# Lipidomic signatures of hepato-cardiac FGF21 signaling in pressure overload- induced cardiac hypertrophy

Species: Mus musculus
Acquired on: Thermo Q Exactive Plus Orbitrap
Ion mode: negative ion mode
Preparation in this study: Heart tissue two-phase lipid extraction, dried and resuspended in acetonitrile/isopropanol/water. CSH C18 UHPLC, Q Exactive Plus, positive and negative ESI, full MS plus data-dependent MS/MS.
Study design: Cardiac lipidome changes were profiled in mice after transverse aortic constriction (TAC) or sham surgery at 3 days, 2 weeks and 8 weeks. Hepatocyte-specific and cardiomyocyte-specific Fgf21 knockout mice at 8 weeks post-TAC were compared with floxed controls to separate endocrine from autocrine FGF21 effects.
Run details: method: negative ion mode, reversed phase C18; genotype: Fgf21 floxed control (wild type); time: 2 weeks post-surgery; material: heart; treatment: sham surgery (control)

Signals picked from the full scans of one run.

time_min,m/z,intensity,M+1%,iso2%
19.14,212.9101,2.9e5,-,-
19.14,216.8454,1.4e5,-,-
19.14,242.9056,1.4e5,-,-
19.14,312.8313,7.4e4,-,-
19.15,478.8303,1.1e5,-,-
19.15,201.8485,1.0e5,-,-
19.15,546.8178,7.2e4,-,-
19.16,220.8867,2.5e5,-,-
19.16,401.8811,2.2e5,34,-
19.16,229.8611,2.2e5,-,-
19.16,197.8557,1.9e5,-,-
19.16,222.8838,1.6e5,-,-
19.16,417.8762,1.6e5,36,13
19.16,183.8550,1.0e5,-,-
19.20,192.9279,2.4e5,-,-
19.32,212.9101,2.6e5,-,-
19.39,280.9140,6.4e4,-,-
19.44,212.9101,2.4e5,-,-
19.61,215.8453,2.5e5,-,-
